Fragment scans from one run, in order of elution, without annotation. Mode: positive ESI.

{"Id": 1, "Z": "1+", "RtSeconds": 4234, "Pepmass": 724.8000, "peaks": [[117.1387, 1000], [173.0969, 67], [201.1274, 573], [202.1304, 163]]}

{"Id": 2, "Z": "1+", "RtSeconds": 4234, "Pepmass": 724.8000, "peaks": [[173.1704, 221], [174.1671, 89], [189.1120, 71], [201.2227, 1000], [364.3543, 81], [607.8859, 194], [608.9763, 128], [650.0049, 70], [669.0056, 84], [670.0096, 207], [681.6847, 88], [689.9219, 235], [706.0801, 104], [707.0326, 728], [708.0494, 337]]}

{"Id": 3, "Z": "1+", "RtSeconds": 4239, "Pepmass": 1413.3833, "peaks": [[603.7842, 140], [609.0227, 204], [682.9232, 102], [693.8816, 102], [755.8708, 144], [783.9767, 129], [805.1647, 1000], [806.1473, 388], [810.9661, 184], [825.1249, 160], [825.9683, 119], [831.9843, 140], [851.9973, 103], [1074.9860, 116], [1106.1610, 216], [1127.3235, 151], [1146.0857, 222], [1173.2288, 137], [1279.4210, 104], [1318.5798, 103], [1384.5940, 115], [1396.6840, 111]]}

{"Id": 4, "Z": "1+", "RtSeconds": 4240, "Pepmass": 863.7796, "peaks": [[105.0277, 173], [140.9770, 179], [155.0172, 172], [228.8102, 188], [289.2518, 372], [468.4225, 228], [524.3327, 193], [525.4709, 326], [550.5917, 277], [590.6539, 442], [751.6163, 280], [780.9929, 204], [807.6788, 1000], [843.4240, 165], [844.9097, 442], [845.9233, 410]]}

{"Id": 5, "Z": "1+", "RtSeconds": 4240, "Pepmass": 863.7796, "peaks": [[525.6927, 209], [549.7625, 274], [550.7812, 128], [562.8024, 141], [563.6635, 286], [564.7664, 305], [565.7540, 226], [566.7890, 186], [575.9207, 178], [577.7704, 269], [578.8169, 199], [589.7231, 185], [590.7603, 237], [591.6895, 142], [592.7297, 216], [603.7439, 183], [807.9186, 1000], [828.1476, 133], [829.0809, 171], [845.2440, 451], [846.0887, 662], [847.0093, 674]]}

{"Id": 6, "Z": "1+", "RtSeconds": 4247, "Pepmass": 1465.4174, "peaks": [[784.0110, 221], [833.2272, 204], [859.2948, 422], [863.1599, 203], [864.0337, 294], [873.7343, 198], [877.9656, 431], [879.7753, 1000], [892.5475, 314], [905.1361, 268], [906.0228, 525], [907.1191, 217], [908.1417, 264], [986.5441, 351], [1054.2607, 207], [1136.2775, 290], [1137.5970, 219], [1229.2053, 292], [1404.0092, 264], [1407.5071, 330], [1448.6870, 614], [1449.7584, 322]]}

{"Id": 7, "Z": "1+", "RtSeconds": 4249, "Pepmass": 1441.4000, "peaks": [[591.8667, 56], [797.6022, 53], [833.2550, 645], [834.1252, 1000], [835.1304, 102], [835.9398, 49], [836.8235, 62], [837.7595, 47], [853.7130, 50], [854.9930, 69], [862.9603, 60], [865.2395, 43], [867.6848, 67], [878.9847, 58], [880.2573, 113], [881.0308, 101], [882.1438, 51], [1072.9048, 107], [1087.3296, 50], [1160.2997, 57], [1366.7312, 53], [1367.4685, 47]]}

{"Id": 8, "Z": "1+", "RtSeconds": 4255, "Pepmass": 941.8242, "peaks": [[603.8328, 81], [604.7827, 80], [641.6075, 107], [643.7053, 104], [644.8042, 88], [658.8976, 91], [676.8451, 91], [729.0361, 74], [752.0892, 83], [801.0197, 78], [864.0780, 85], [881.3845, 77], [882.1193, 89], [883.1643, 77], [885.9778, 691], [894.8602, 125], [896.1899, 78], [906.3112, 213], [907.1266, 78], [923.2783, 688], [924.1840, 1000], [925.2070, 459]]}

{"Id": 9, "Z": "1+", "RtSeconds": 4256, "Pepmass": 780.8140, "peaks": [[191.2296, 147], [390.4772, 291], [497.6890, 76], [614.0441, 133], [639.8976, 83], [656.8560, 79], [673.9595, 135], [693.0836, 147], [695.9386, 101], [710.0383, 100], [716.0673, 228], [720.8630, 78], [722.9271, 137], [724.0851, 111], [725.0291, 188], [727.9996, 217], [730.1261, 80], [732.0458, 101], [746.0828, 435], [762.2311, 239], [763.0366, 1000], [764.0216, 312]]}

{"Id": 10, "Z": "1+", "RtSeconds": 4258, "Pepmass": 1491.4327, "peaks": [[480.5532, 284], [609.0377, 530], [798.9840, 481], [839.9690, 340], [848.7291, 341], [861.7725, 412], [863.8739, 305], [866.1522, 623], [888.1198, 419], [890.0065, 775], [908.1746, 389], [931.9272, 404], [1049.2196, 301], [1056.3151, 463], [1154.2612, 344], [1204.4365, 357], [1430.4280, 364], [1441.8567, 339], [1457.4231, 633], [1462.5919, 1000], [1474.4932, 536], [1475.7843, 459]]}

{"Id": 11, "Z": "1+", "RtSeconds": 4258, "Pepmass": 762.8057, "peaks": [[95.0857, 41], [97.1015, 54], [184.0734, 1000], [185.0769, 187], [186.0774, 78], [203.1386, 80], [664.7183, 54], [744.8025, 40]]}

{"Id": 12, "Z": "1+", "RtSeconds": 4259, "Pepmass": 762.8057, "peaks": [[184.1278, 179], [325.1894, 45], [381.4127, 47], [576.9073, 49], [577.7480, 79], [631.8950, 46], [646.9556, 40], [651.0325, 94], [702.9424, 66], [704.9375, 71], [706.9807, 77], [709.9921, 52], [726.9307, 62], [727.9926, 440], [731.0129, 41], [733.2178, 44], [744.4272, 142], [745.1300, 821], [746.0211, 1000]]}

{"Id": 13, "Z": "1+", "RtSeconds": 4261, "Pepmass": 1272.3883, "peaks": [[296.3309, 92], [338.3784, 100], [352.3937, 295], [356.3889, 558], [590.6605, 53], [608.6701, 924], [646.7247, 69], [664.7328, 1000]]}

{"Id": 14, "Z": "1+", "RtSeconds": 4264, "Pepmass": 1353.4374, "peaks": [[606.8715, 205], [715.4341, 217], [725.0181, 240], [725.8450, 338], [734.8649, 159], [742.8702, 370], [745.3444, 205], [748.8905, 325], [749.8842, 255], [751.0039, 187], [765.7738, 306], [766.8539, 481], [768.9745, 302], [769.7599, 276], [792.9423, 625], [793.8752, 254], [821.0377, 171], [983.1830, 176], [1326.5929, 307], [1335.5901, 625], [1336.3654, 254], [1353.4492, 1000]]}

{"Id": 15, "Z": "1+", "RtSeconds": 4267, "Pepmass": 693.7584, "peaks": [[203.1792, 75], [370.8836, 42], [410.2056, 64], [437.4487, 42], [563.7697, 40], [608.9512, 252], [628.8101, 42], [633.1792, 55], [633.9279, 66], [635.6188, 41], [637.7129, 70], [646.9532, 210], [647.9669, 64], [650.0358, 50], [657.9730, 51], [659.0594, 73], [663.0057, 73], [675.0353, 213], [675.9172, 786], [676.8816, 1000]]}

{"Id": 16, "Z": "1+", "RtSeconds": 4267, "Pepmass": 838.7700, "peaks": [[525.6311, 53], [536.6497, 77], [537.6680, 286], [538.6633, 675], [539.6630, 647], [550.6838, 148], [551.7086, 230], [552.6870, 364], [553.6899, 366], [563.7468, 214], [564.6680, 797], [565.6808, 1000], [566.7600, 167], [567.7385, 173], [577.7205, 127], [578.6944, 461], [579.6902, 594], [592.8121, 89], [593.7150, 183], [783.0165, 58], [821.1007, 141], [821.9795, 261]]}

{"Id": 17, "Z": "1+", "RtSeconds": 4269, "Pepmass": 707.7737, "peaks": [[171.1164, 281], [184.0734, 1000], [185.0752, 150], [185.1053, 118], [243.2875, 104], [300.3259, 185], [449.8944, 147], [515.3420, 106], [611.6034, 119], [618.6907, 281], [619.6985, 164], [623.6844, 204], [688.7714, 131], [689.7207, 346], [699.1081, 118]]}

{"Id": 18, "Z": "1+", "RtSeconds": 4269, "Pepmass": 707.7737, "peaks": [[184.1037, 66], [523.7668, 44], [565.9456, 54], [576.7868, 55], [577.8799, 70], [587.8773, 44], [608.9380, 86], [609.8530, 58], [619.8633, 72], [620.8497, 44], [624.0580, 57], [647.9955, 82], [649.1305, 70], [649.9331, 60], [651.9310, 63], [654.9447, 49], [660.8987, 74], [672.0914, 43], [672.9828, 140], [688.9337, 500], [689.9279, 1000], [690.9180, 891]]}

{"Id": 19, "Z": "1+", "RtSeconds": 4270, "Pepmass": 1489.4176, "peaks": [[590.7539, 167], [606.8365, 318], [608.9532, 269], [609.9285, 449], [791.5305, 168], [863.9604, 215], [876.9401, 230], [880.2152, 1000], [881.2682, 389], [882.1732, 564], [882.8838, 184], [905.3250, 290], [928.9774, 186], [1278.6539, 274], [1299.5637, 173], [1330.8760, 264], [1373.7367, 152], [1388.6750, 182], [1430.6620, 154], [1457.4351, 235], [1470.8408, 162], [1471.6792, 465]]}

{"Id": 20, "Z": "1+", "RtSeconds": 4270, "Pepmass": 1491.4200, "peaks": [[605.1000, 525], [606.9127, 603], [608.0613, 1000], [608.9998, 524], [782.1648, 484], [864.9872, 445], [879.0952, 574], [879.7992, 462], [883.9150, 378], [889.0345, 373], [897.3148, 421], [904.0643, 664], [907.1121, 504], [914.2223, 709], [914.9265, 420], [931.1073, 895], [976.5494, 538], [1430.4454, 366], [1459.6693, 476], [1460.6593, 369], [1473.6658, 726], [1474.3384, 368]]}

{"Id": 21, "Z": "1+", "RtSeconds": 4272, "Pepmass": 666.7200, "peaks": [[127.9742, 104], [168.9417, 87], [195.2074, 77], [195.2177, 79], [256.8264, 87], [312.0316, 111], [338.3804, 146], [339.3790, 239], [352.3938, 210], [353.3978, 405], [356.3874, 755], [357.3919, 1000], [358.3953, 443], [396.6549, 91], [403.8172, 86], [487.9536, 85], [591.6561, 102], [628.1555, 100], [647.7162, 147]]}

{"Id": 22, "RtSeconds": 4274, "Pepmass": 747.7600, "peaks": [[184.1181, 71], [407.6978, 45], [477.6880, 52], [606.8079, 288], [634.9758, 42], [687.7539, 55], [690.0322, 87], [712.0691, 153], [729.0803, 133], [730.0320, 1000], [730.9484, 101]]}

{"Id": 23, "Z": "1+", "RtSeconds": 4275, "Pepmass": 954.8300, "peaks": [[601.7873, 45], [602.7681, 94], [603.7734, 104], [604.7467, 88], [605.7858, 46], [627.7788, 52], [628.7955, 109], [629.7798, 106], [630.8182, 116], [631.8536, 57], [653.8159, 88], [654.8123, 260], [655.8060, 170], [656.8132, 119], [657.8159, 59], [919.1624, 70], [920.2015, 80], [936.4263, 97], [937.1613, 1000], [938.1024, 854], [938.7302, 43]]}

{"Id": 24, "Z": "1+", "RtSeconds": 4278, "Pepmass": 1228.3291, "peaks": [[596.8657, 74], [597.7361, 55], [607.0331, 53], [609.0057, 992], [621.0085, 1000], [622.6841, 80], [624.8444, 313], [625.7930, 345], [639.0013, 58], [640.7542, 69], [641.7538, 71], [650.9574, 61], [652.8624, 367], [653.8116, 290], [665.8258, 55], [666.8990, 141], [667.8782, 175], [668.7921, 154], [669.9120, 76], [890.1366, 81], [1210.6118, 159], [1211.4911, 62]]}

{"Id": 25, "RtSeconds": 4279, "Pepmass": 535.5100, "peaks": [[281.4153, 512], [282.4227, 863], [296.4074, 563], [307.4339, 616], [517.5627, 1000]]}

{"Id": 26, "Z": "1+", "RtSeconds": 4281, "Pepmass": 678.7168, "peaks": [[103.0391, 53], [300.3261, 56], [323.3311, 1000], [328.3577, 130], [338.3784, 326], [340.3596, 58], [341.3600, 42], [352.3934, 53], [356.3889, 176], [426.3949, 119], [648.7017, 70]]}

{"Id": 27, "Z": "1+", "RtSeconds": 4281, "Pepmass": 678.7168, "peaks": [[324.3391, 129], [440.6599, 54], [548.7972, 71], [576.8480, 49], [620.9138, 104], [643.9708, 63], [646.7069, 86], [648.9788, 217], [659.9355, 142], [660.9192, 867], [661.8311, 1000]]}

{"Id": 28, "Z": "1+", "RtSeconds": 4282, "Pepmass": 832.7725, "peaks": [[267.3370, 243], [355.1472, 82], [490.8705, 53], [510.8318, 50], [535.7662, 95], [561.5850, 248], [562.7842, 60], [566.9455, 169], [575.7317, 123], [576.8138, 59], [587.8070, 81], [594.9149, 53], [647.8687, 53], [706.1433, 51], [772.9950, 69], [775.2986, 49], [776.0836, 49], [777.0244, 193], [798.9739, 47], [814.1866, 177], [815.1281, 1000], [816.0828, 456]]}

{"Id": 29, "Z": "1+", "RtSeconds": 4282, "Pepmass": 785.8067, "peaks": [[309.3614, 46], [365.4309, 59], [519.7277, 62], [575.8068, 60], [603.8024, 46], [617.7553, 41], [673.9203, 50], [688.0543, 45], [712.1212, 42], [716.0645, 42], [728.0950, 49], [729.0081, 62], [729.9983, 89], [749.9988, 104], [767.0786, 92], [768.0371, 1000], [769.0192, 45]]}

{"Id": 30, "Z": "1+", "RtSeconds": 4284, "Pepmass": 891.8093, "peaks": [[95.0855, 553], [104.0042, 353], [109.1008, 466], [123.1170, 682], [132.0657, 325], [135.1166, 618], [289.2498, 700], [295.3526, 512], [299.8600, 396], [501.9993, 393], [553.4946, 1000], [560.5914, 519], [577.5106, 660], [586.5195, 424], [603.4927, 431], [662.2183, 396]]}

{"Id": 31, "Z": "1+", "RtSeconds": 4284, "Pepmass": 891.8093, "peaks": [[535.7545, 180], [553.7405, 410], [571.7701, 182], [577.7858, 528], [578.8197, 135], [579.8141, 132], [589.9082, 139], [590.8139, 216], [591.8254, 383], [592.7518, 461], [593.8342, 192], [594.8826, 182], [603.8630, 220], [605.7902, 161], [606.7812, 221], [617.7346, 143], [618.8031, 261], [619.8875, 151], [835.9196, 327], [873.3453, 439], [874.2506, 1000], [875.1779, 708]]}

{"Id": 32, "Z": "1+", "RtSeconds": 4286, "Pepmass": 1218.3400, "peaks": [[608.6698, 490], [609.6735, 1000], [610.6772, 456]]}

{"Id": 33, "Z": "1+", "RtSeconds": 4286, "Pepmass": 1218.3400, "peaks": [[608.8956, 506], [609.8738, 1000], [610.8322, 500]]}

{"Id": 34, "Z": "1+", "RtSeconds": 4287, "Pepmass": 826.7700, "peaks": [[524.7038, 92], [525.6583, 86], [551.7141, 235], [552.7054, 866], [553.7040, 1000], [580.7376, 57], [581.7708, 100]]}

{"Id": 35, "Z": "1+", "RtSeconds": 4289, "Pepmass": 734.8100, "peaks": [[184.0736, 20], [268.3004, 27], [296.3315, 35], [422.4725, 16], [450.5052, 17], [464.5203, 15], [478.5356, 236], [479.5387, 19], [482.5306, 21], [492.5517, 13], [506.5666, 203], [507.5686, 17], [510.5628, 19], [534.5982, 69], [536.6133, 15], [562.6302, 22], [716.8023, 124], [717.8054, 25], [734.8122, 1000]]}

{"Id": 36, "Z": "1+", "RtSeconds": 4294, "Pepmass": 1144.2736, "peaks": [[472.7462, 91], [555.7198, 96], [558.6815, 98], [582.6095, 327], [583.7949, 93], [608.0537, 95], [608.9235, 169], [891.9159, 158], [892.8260, 152], [918.3082, 89], [958.4686, 91], [968.6060, 100], [982.3297, 103], [1001.7856, 99], [1057.3739, 111], [1064.3890, 114], [1066.3066, 251], [1080.5365, 163], [1084.6128, 101], [1088.2915, 204], [1098.4116, 200], [1126.4928, 1000]]}

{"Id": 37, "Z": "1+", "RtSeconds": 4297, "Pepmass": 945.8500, "peaks": [[577.7917, 509], [578.7630, 327], [579.7648, 111], [603.8011, 186], [604.9141, 153], [629.7977, 139], [660.8036, 152], [662.8491, 209], [663.8158, 159], [688.9280, 159], [689.8420, 179], [690.8171, 145], [691.8733, 114], [886.3000, 171], [887.0911, 136], [890.0948, 321], [904.1995, 109], [911.2705, 298], [918.1570, 181], [927.2339, 431], [928.1995, 1000], [929.1564, 378]]}

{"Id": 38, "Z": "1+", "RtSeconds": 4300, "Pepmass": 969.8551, "peaks": [[649.8676, 51], [667.7712, 40], [668.9261, 57], [669.7681, 45], [910.2963, 64], [911.2606, 52], [912.2524, 69], [913.3105, 65], [914.1713, 105], [923.3107, 59], [933.3551, 46], [934.2563, 131], [935.1836, 45], [938.2616, 69], [951.2983, 558], [952.2700, 1000], [953.2576, 206]]}

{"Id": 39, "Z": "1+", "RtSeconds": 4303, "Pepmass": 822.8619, "peaks": [[523.6649, 801], [549.8102, 696], [550.7316, 99], [551.7552, 708], [577.8351, 538], [695.9124, 86], [716.0338, 106], [740.1168, 197], [756.2153, 77], [758.1074, 233], [763.2019, 100], [763.9240, 81], [764.9592, 163], [766.0785, 69], [767.0754, 169], [770.1005, 230], [772.1154, 88], [787.1677, 134], [788.1332, 188], [793.1434, 86], [805.0663, 1000], [806.0867, 353]]}

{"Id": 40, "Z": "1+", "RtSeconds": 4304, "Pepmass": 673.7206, "peaks": [[151.1559, 89], [165.1589, 42], [477.6943, 88], [487.6821, 43], [491.7724, 104], [505.7737, 63], [519.7917, 127], [533.8322, 83], [547.7748, 106], [561.8430, 96], [571.8169, 50], [575.8994, 83], [589.8044, 85], [603.8835, 92], [617.9843, 93], [655.9310, 1000], [656.9770, 50]]}

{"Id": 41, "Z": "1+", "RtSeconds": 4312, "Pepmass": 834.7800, "peaks": [[510.7522, 108], [535.7817, 202], [549.7062, 316], [550.8057, 166], [561.4843, 109], [563.7463, 179], [564.7067, 81], [566.9241, 134], [567.7701, 122], [576.8286, 290], [577.7650, 262], [589.7526, 243], [594.9047, 122], [772.1100, 123], [776.9592, 87], [788.1052, 102], [799.5502, 126], [800.2039, 99], [803.1416, 122], [816.2443, 262], [817.1945, 1000], [818.1106, 731]]}

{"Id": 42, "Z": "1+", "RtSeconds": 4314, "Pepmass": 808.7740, "peaks": [[509.9700, 55], [535.7355, 78], [563.9344, 67], [749.7284, 42], [753.8590, 81], [773.0896, 152], [774.1017, 71], [791.0699, 1000], [792.0842, 101]]}

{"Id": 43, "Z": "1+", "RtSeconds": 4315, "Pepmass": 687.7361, "peaks": [[421.6697, 91], [432.4544, 82], [463.6951, 120], [477.6541, 111], [491.7787, 109], [505.8085, 127], [519.7657, 118], [533.8655, 133], [547.7719, 104], [561.8330, 123], [575.7732, 85], [589.8123, 140], [603.8768, 132], [617.8414, 103], [629.7816, 69], [631.8847, 177], [651.9713, 49], [668.9163, 63], [669.9380, 1000], [670.9595, 56]]}

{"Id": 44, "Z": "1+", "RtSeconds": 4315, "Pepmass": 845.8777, "peaks": [[184.1825, 47], [561.8013, 53], [563.7936, 47], [576.8302, 41], [577.9673, 46], [590.8857, 46], [591.7649, 43], [608.9119, 264], [609.8740, 1000], [660.7860, 157], [788.1178, 43], [789.9744, 206], [800.1346, 51], [810.2034, 73], [811.1637, 51], [812.1472, 42], [818.1660, 44], [827.2327, 103], [828.0785, 770], [829.1061, 209]]}

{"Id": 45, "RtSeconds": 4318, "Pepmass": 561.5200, "peaks": [[135.1380, 47], [137.1589, 63], [179.2313, 43], [295.3093, 48], [543.0358, 66], [543.7501, 1000], [544.5593, 42]]}

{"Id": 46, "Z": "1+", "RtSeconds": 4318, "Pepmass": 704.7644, "peaks": [[184.2247, 120], [563.7411, 57], [647.1203, 47], [648.9232, 58], [669.0480, 97], [669.9748, 109], [672.9402, 46], [686.0177, 170], [686.9912, 780], [687.9549, 1000], [688.5553, 53], [690.2034, 49]]}

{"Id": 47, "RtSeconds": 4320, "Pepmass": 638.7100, "peaks": [[620.0292, 1000], [621.1122, 119]]}

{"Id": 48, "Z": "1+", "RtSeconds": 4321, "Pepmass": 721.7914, "peaks": [[567.8653, 59], [580.8020, 59], [663.8624, 62], [665.9209, 105], [677.0894, 63], [679.8105, 61], [703.0120, 384], [704.0183, 865], [704.9358, 1000], [705.8389, 60]]}

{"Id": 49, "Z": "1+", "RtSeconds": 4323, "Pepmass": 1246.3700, "peaks": [[608.6711, 505], [609.6749, 910], [610.6785, 430], [636.7025, 467], [637.7064, 1000], [638.7096, 523]]}

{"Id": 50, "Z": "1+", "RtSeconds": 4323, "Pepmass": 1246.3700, "peaks": [[608.8895, 528], [609.8606, 873], [610.8784, 429], [636.9177, 504], [637.8976, 1000], [638.8790, 505]]}

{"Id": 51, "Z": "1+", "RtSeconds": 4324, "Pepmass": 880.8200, "peaks": [[551.7405, 88], [552.7081, 193], [553.7280, 175], [577.7960, 253], [578.7635, 654], [579.7482, 1000], [580.7689, 671], [581.7792, 692], [605.8317, 176], [606.8031, 702], [607.7897, 961], [635.9026, 49], [862.2515, 65], [863.1244, 116], [864.0404, 236]]}

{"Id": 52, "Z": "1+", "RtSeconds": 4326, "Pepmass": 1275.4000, "peaks": [[324.3626, 108], [325.3662, 104], [352.3935, 97], [353.3974, 128], [619.6951, 78], [620.6989, 86], [636.7017, 310], [637.7059, 1000], [638.7089, 970], [639.7122, 306]]}

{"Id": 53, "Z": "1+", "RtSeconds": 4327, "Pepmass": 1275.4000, "peaks": [[636.9653, 363], [637.9403, 1000], [638.9015, 900], [639.8994, 275]]}

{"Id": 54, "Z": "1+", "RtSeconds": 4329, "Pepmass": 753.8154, "peaks": [[118.1229, 82], [324.3627, 108], [352.3940, 107], [618.6923, 80], [636.7025, 1000]]}

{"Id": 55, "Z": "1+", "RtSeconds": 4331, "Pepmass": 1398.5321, "peaks": [[636.7007, 139], [637.7050, 113], [762.8435, 856], [763.8458, 1000]]}

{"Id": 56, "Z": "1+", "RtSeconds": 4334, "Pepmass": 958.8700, "peaks": [[576.8091, 56], [602.7436, 105], [603.7695, 175], [604.7691, 267], [605.7681, 199], [629.7749, 121], [630.7744, 312], [631.7894, 346], [632.8031, 293], [633.8428, 231], [657.8393, 331], [658.8387, 988], [659.8414, 645], [660.8381, 145], [661.8469, 115], [686.8704, 71], [687.9507, 65], [923.1661, 62], [924.1233, 128], [940.5272, 84], [941.2153, 594], [942.1499, 1000]]}

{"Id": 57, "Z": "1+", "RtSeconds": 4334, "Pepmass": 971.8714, "peaks": [[603.7593, 42], [605.8855, 66], [616.8201, 46], [630.9661, 48], [669.9140, 64], [670.8544, 59], [842.1532, 42], [852.1976, 59], [884.3053, 52], [911.2800, 64], [912.2910, 100], [913.2915, 77], [914.3098, 106], [915.4249, 84], [916.1860, 140], [926.1897, 66], [935.5179, 58], [936.3907, 180], [938.5609, 48], [953.2627, 608], [954.2419, 1000], [955.1930, 381]]}

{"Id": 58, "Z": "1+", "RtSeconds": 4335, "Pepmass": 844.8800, "peaks": [[184.1036, 66], [560.8832, 45], [576.8867, 51], [587.7917, 65], [588.8192, 141], [590.9086, 72], [608.9014, 1000], [659.7657, 308], [702.0859, 52], [787.1589, 80], [789.0209, 363], [799.1924, 43], [809.1230, 77], [810.1211, 151], [813.2039, 49], [817.1519, 43], [826.2567, 57], [827.1189, 934], [828.1725, 462]]}

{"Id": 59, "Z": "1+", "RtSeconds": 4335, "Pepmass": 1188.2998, "peaks": [[296.3309, 228], [324.3622, 86], [352.3934, 110], [534.5952, 53], [552.6077, 931], [580.6399, 134], [608.6707, 168], [618.6920, 81], [636.7014, 1000]]}

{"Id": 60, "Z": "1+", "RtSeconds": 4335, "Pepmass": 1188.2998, "peaks": [[552.8091, 684], [553.4205, 43], [580.8505, 134], [608.9016, 151], [636.9404, 1000]]}

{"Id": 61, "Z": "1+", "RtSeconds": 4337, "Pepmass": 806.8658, "peaks": [[201.1603, 41], [751.0944, 49], [754.0780, 61], [772.0470, 228], [788.4055, 57], [789.1318, 509], [790.0748, 1000]]}

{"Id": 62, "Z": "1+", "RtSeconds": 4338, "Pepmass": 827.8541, "peaks": [[323.2986, 40], [562.8021, 51], [575.5895, 57], [576.6308, 129], [608.8618, 42], [687.9437, 41], [755.1721, 46], [771.1069, 71], [773.0380, 55], [783.1831, 48], [793.0601, 71], [810.2140, 77], [811.1012, 1000], [812.1042, 61]]}

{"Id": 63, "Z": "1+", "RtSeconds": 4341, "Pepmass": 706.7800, "peaks": [[184.0811, 89], [357.4266, 180], [635.9551, 48], [646.6731, 41], [664.0515, 40], [688.0118, 101], [688.9871, 819], [689.9498, 1000]]}

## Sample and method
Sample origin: Homo sapiens
MS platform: LTQ Orbitrap Velos
Sample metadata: material: primary human airway epithelial cells; treatment: mock infection; time: 24 h; method: lipidomics LC-MS/MS positive mode, HSS T3 column, LTQ Orbitrap Velos
Data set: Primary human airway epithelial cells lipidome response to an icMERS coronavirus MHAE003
